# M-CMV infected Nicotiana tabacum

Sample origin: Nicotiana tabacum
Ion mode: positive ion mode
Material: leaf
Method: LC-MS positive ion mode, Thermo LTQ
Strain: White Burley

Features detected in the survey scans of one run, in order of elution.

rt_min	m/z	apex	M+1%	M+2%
1.29	450.0	1.1e4	-	-
1.31	360.3	1.4e4	-	-
1.31	322.2	1.0e4	-	-
1.31	245.2	3.1e4	-	-
1.31	234.0	2.9e4	-	-
1.31	339.3	1.2e4	-	-
1.31	266.2	1.2e4	-	-
1.32	366.1	5.0e4	18	-
1.32	515.4	5.0e4	31	-
1.32	107.0	4.4e4	-	-
1.32	290.2	1.5e4	-	-
1.32	147.1	3.5e4	-	-
1.32	129.2	2.2e4	-	-
1.32	288.1	2.0e4	-	-
1.33	413.3	2.9e4	25	26
1.33	214.2	1.7e4	-	-
1.33	220.2	1.2e4	-	-
1.33	260.3	1.1e4	-	-
1.33	94.0	1.0e4	-	-
1.34	274.1	4.9e4	19	8
1.34	441.0	2.1e4	-	-
1.34	346.2	1.6e4	-	-
1.34	291.5	1.0e4	-	-
1.35	461.2	5.6e4	19	13
1.35	118.1	3.2e4	-	-
1.35	422.1	1.1e4	-	-
1.35	315.2	1.1e4	-	-
1.35	416.1	5.0e4	24	8
1.35	477.1	4.1e4	27	-
1.35	377.9	3.5e4	29	-
1.35	121.2	3.5e4	-	-
1.35	208.2	2.7e4	-	-
1.35	312.3	2.7e4	35	-
1.35	270.2	2.5e4	-	-
1.35	269.3	2.3e4	-	-
1.35	249.2	2.2e4	-	-
1.35	221.2	2.0e4	-	-
1.35	509.2	1.7e4	-	-
1.36	232.1	4.4e4	-	-
1.36	794.2	3.2e4	36	18
1.36	318.0	2.4e4	-	-
1.36	377.3	1.7e4	-	-
1.36	476.5	1.4e4	-	-
1.36	610.3	1.4e4	30	-
1.36	800.8	1.3e4	39	-
1.36	617.4	1.3e4	50	-
1.36	244.1	1.2e4	-	-
1.36	319.1	1.1e4	-	-
1.36	609.3	1.0e4	-	-
1.36	367.0	6.2e4	-	-
1.36	464.1	2.0e4	25	-
1.36	359.3	1.9e4	-	-
1.36	300.2	1.9e4	-	-
1.36	343.1	1.6e4	-	-
1.36	317.1	1.5e4	-	-
1.36	389.4	1.3e4	-	-
1.36	271.2	1.3e4	-	-
1.36	482.3	1.1e4	-	-
1.36	470.1	1.1e4	-	-
1.37	375.1	5.2e4	27	-
1.37	357.3	4.3e4	35	-
1.37	189.2	3.9e4	-	-
1.37	374.0	2.1e4	-	-
1.37	309.5	1.0e4	-	-
1.38	238.3	6.1e4	-	-
1.38	142.2	2.6e4	-	-
1.38	430.1	1.9e4	37	-
1.38	426.0	1.5e4	16	-
1.38	429.3	1.3e4	-	-
1.38	310.1	1.1e4	-	-
1.38	599.5	5.4e4	-	-
1.38	113.0	4.2e4	-	-
1.38	177.2	3.7e4	-	-
1.38	733.8	1.8e4	-	-
1.38	578.1	1.4e4	41	-
1.38	543.2	1.0e4	-	-
1.39	206.1	3.5e4	-	-
1.39	95.6	3.3e4	-	-
1.39	106.0	1.9e4	-	-
1.39	488.1	1.8e4	-	-
1.39	266.1	1.6e4	-	-
1.39	314.2	1.5e4	-	-
1.39	262.1	1.1e4	-	-
1.39	511.1	1.1e4	44	-
1.40	441.1	5.3e4	33	-
1.40	176.1	3.6e4	-	-
1.40	145.1	2.8e4	-	-
1.40	248.1	1.7e4	-	-
1.40	156.2	1.7e4	-	-
1.40	229.2	1.6e4	-	-
1.40	325.0	1.2e4	-	-
1.40	361.1	1.2e4	-	-
1.40	260.2	5.6e4	-	-
1.40	193.1	3.5e4	-	-
1.40	184.1	2.2e4	-	-
1.40	323.3	1.2e4	-	-
1.40	358.2	1.1e4	-	-
1.41	330.3	4.5e4	19	-
1.41	261.3	4.0e4	-	-
1.41	600.6	1.7e4	-	-
1.42	119.0	3.6e4	-	-
1.42	353.8	2.7e4	23	-
1.42	219.1	2.4e4	-	-
1.42	395.3	2.3e4	-	-
1.42	255.4	2.0e4	-	-
1.42	337.3	1.8e4	-	-
1.42	175.1	1.0e4	-	-
1.43	197.1	1.7e4	-	-
1.43	192.2	1.7e4	-	-
1.43	267.9	1.5e4	-	-
1.43	141.1	1.4e4	-	-
1.43	684.1	1.4e4	-	-
1.44	221.1	1.6e4	-	-
1.44	242.2	1.4e4	-	-
1.44	241.2	3.4e4	-	-
1.44	440.5	1.9e4	-	-
1.44	85.0	1.9e4	-	-
1.44	296.1	1.4e4	-	-
1.45	304.2	3.8e4	-	-
1.45	291.2	3.3e4	-	-
1.45	286.2	3.0e4	-	-
1.45	253.1	2.5e4	-	-
1.45	258.1	1.6e4	-	-
1.45	397.0	1.4e4	30	-
1.46	319.1	4.5e4	24	-
1.46	318.2	1.5e4	-	-
1.46	287.1	1.4e4	-	-
1.46	478.4	1.3e4	-	-
1.46	228.2	1.1e4	-	-
1.46	318.9	5.8e4	19	-
1.46	322.2	2.0e4	-	-
1.46	409.8	2.0e4	-	-
1.46	411.2	1.4e4	-	-
1.47	204.2	4.0e4	-	-
1.47	306.4	2.4e4	-	-
1.47	263.0	1.8e4	-	-
1.47	214.2	1.5e4	-	-
1.48	198.1	4.2e4	-	-
1.48	288.3	2.7e4	-	-
1.48	233.2	1.5e4	-	-
1.48	435.3	1.3e4	35	-
1.48	154.1	1.1e4	-	-
1.48	475.5	1.7e4	-	-
1.48	254.1	1.6e4	-	-
1.48	474.5	1.4e4	-	-
1.48	259.1	1.2e4	-	-
1.49	200.2	2.3e4	-	-
1.50	284.2	3.9e4	-	-
1.50	314.2	1.5e4	-	-
1.50	105.1	1.5e4	-	-
1.50	158.2	1.4e4	-	-
1.50	178.1	1.1e4	-	-
1.50	267.1	3.5e4	-	-
1.50	401.2	2.9e4	-	-
1.50	289.3	2.5e4	-	-
1.50	431.2	1.9e4	-	-
1.50	333.3	1.6e4	37	-
1.51	252.1	5.0e4	-	-
1.51	208.1	4.6e4	-	-
1.51	525.0	2.6e4	39	14
1.51	322.0	1.6e4	-	-
1.51	356.3	1.1e4	-	-
1.52	157.1	5.7e4	-	-
1.52	89.1	5.0e4	-	-
1.52	207.6	3.7e4	-	-
1.52	219.1	1.9e4	-	-
1.52	326.9	1.7e4	-	-
1.52	371.1	1.4e4	-	-
1.52	501.6	1.1e4	-	-
1.53	265.3	3.5e4	-	-
1.53	412.4	3.4e4	-	-
1.53	367.3	2.5e4	-	-
1.53	475.4	2.2e4	34	-
1.53	368.2	1.8e4	-	-
1.53	479.0	1.7e4	20	18
1.53	490.6	1.6e4	-	-
1.53	587.1	1.4e4	52	-
1.53	492.2	1.4e4	43	26
1.53	409.8	1.3e4	-	-
1.53	340.2	1.1e4	-	-
1.53	369.2	1.1e4	-	-
1.53	373.2	1.0e4	-	-
1.53	337.2	5.1e4	33	14
1.53	346.2	3.6e4	-	-
1.53	387.1	1.7e4	-	-
1.53	471.7	1.6e4	47	-
1.53	370.2	1.5e4	-	-
1.53	275.2	1.4e4	-	-
1.53	694.9	1.3e4	-	-
1.53	218.1	1.1e4	-	-
1.53	154.1	1.0e4	-	-
1.54	304.1	4.4e4	-	-
1.54	360.3	3.2e4	-	-
1.54	666.2	1.1e4	-	-
1.55	210.0	5.4e4	-	-
1.55	229.2	3.7e4	-	-
1.55	300.2	3.1e4	-	-
1.56	166.1	3.3e4	-	-
1.56	236.1	2.8e4	-	-
1.56	224.2	2.8e4	-	-
